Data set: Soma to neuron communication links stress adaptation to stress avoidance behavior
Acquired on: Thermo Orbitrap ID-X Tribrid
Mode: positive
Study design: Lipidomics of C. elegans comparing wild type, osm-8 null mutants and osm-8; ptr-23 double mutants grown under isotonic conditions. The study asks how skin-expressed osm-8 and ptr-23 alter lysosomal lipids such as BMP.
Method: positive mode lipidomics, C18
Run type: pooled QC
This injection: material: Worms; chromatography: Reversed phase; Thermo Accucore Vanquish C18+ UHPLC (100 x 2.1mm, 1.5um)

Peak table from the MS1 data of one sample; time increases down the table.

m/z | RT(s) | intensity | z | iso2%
814.607 | 551 | 7.8e5 | 1 | 21
740.521 | 551 | 4.2e5 | 1 | -
364.233 | 551 | 3.7e5 | - | -
847.603 | 551 | 2.2e5 | - | -
1474.085 | 551 | 2.1e5 | 1 | -
404.228 | 551 | 1.9e5 | - | -
836.594 | 553 | 2.6e5 | 1 | -
464.285 | 553 | 2.5e5 | - | -
776.591 | 553 | 2.3e5 | 1 | -
712.491 | 554 | 8.7e5 | 1 | 12
885.548 | 554 | 4.4e5 | 1 | -
586.541 | 554 | 3.6e5 | - | -
390.249 | 554 | 3.4e5 | - | -
625.519 | 554 | 2.8e5 | - | -
320.207 | 554 | 2.6e5 | - | -
907.530 | 554 | 2.5e5 | 1 | -
930.606 | 554 | 2.4e5 | 1 | -
432.259 | 554 | 1.8e5 | - | -
614.572 | 554 | 1.7e5 | - | -
719.570 | 554 | 1.7e5 | - | -
800.520 | 554 | 1.7e5 | 1 | -
422.275 | 554 | 1.6e5 | - | -
272.149 | 554 | 1.6e5 | - | -
754.538 | 556 | 5.2e5 | 1 | -
288.253 | 556 | 2.2e5 | - | -
344.207 | 556 | 2.0e5 | - | -
738.507 | 559 | 1.1e6 | 1 | -
688.491 | 559 | 4.9e5 | - | -
716.523 | 559 | 2.6e5 | 1 | -
616.587 | 559 | 2.5e5 | - | -
441.467 | 560 | 1.5e6 | 1 | -
854.566 | 560 | 1.1e6 | 1 | 16
890.638 | 560 | 7.2e5 | 1 | 15
405.445 | 560 | 7.1e5 | 1 | -
571.530 | 560 | 5.4e5 | 1 | -
588.556 | 560 | 5.2e5 | 1 | -
752.517 | 560 | 3.4e5 | 1 | -
1274.003 | 560 | 3.4e5 | 1 | 33
788.591 | 560 | 2.0e5 | 1 | -
832.532 | 560 | 1.9e5 | - | -
852.623 | 560 | 1.5e5 | - | -
593.511 | 560 | 1.5e5 | - | -
790.535 | 562 | 1.1e6 | 1 | -
827.610 | 562 | 3.3e5 | - | -
1235.987 | 562 | 1.5e5 | 1 | -
764.523 | 563 | 7.0e5 | 1 | -
554.441 | 563 | 6.6e5 | 1 | -
407.425 | 563 | 6.3e5 | 1 | -
838.606 | 563 | 5.6e5 | 1 | 15
612.484 | 563 | 2.0e5 | - | -
585.509 | 563 | 1.8e5 | - | -
768.516 | 563 | 1.7e5 | - | -
783.563 | 565 | 1.2e6 | 1 | -
802.536 | 565 | 1.1e6 | 1 | -
442.462 | 565 | 4.1e5 | - | -
652.494 | 565 | 1.9e5 | 1 | -
727.509 | 568 | 2.5e5 | - | -
831.563 | 568 | 1.7e5 | - | -
1207.835 | 568 | 1.5e5 | - | -
806.505 | 569 | 6.6e5 | 1 | -
806.491 | 569 | 3.6e5 | - | -
907.687 | 569 | 2.2e5 | 1 | -
818.061 | 571 | 5.2e5 | 1 | -
1220.341 | 571 | 3.3e5 | 2 | -
805.946 | 571 | 2.2e5 | - | -
759.562 | 571 | 2.0e5 | - | -
806.475 | 573 | 3.3e5 | 1 | -
893.673 | 573 | 2.8e5 | 1 | -
427.414 | 573 | 1.6e5 | - | -
1494.054 | 574 | 4.1e5 | 1 | 42
844.525 | 574 | 2.6e5 | 1 | -
923.684 | 574 | 1.9e5 | 1 | -
1456.037 | 574 | 1.8e5 | 1 | -
688.491 | 576 | 1.5e6 | 1 | 10
650.476 | 576 | 5.6e5 | 1 | -
1208.842 | 576 | 1.9e5 | 2 | -
512.467 | 577 | 2.7e5 | - | -
703.575 | 580 | 1.7e6 | 1 | 11
782.617 | 580 | 3.1e5 | - | -
782.606 | 580 | 2.7e5 | - | -
744.509 | 580 | 2.5e5 | 1 | -
1488.100 | 582 | 1.7e6 | 1 | 39
570.547 | 582 | 6.1e5 | 1 | -
742.561 | 582 | 5.4e5 | 1 | -
1486.106 | 582 | 3.2e5 | 1 | -
1450.085 | 582 | 2.8e5 | 1 | 39
766.536 | 583 | 1.7e6 | 1 | -
816.551 | 583 | 1.5e6 | 1 | -
852.622 | 583 | 1.1e6 | 1 | 15
802.606 | 583 | 8.1e5 | 1 | 15
368.389 | 583 | 5.5e5 | 1 | -
758.581 | 583 | 2.1e5 | - | -
787.619 | 583 | 2.0e5 | - | -
785.602 | 583 | 1.7e5 | - | -
782.508 | 583 | 1.6e5 | - | -
728.520 | 583 | 1.5e5 | - | -
1462.084 | 586 | 1.6e5 | 1 | 49
840.622 | 588 | 1.2e6 | 1 | 16
818.571 | 588 | 2.6e5 | - | -
629.457 | 588 | 2.4e5 | - | -
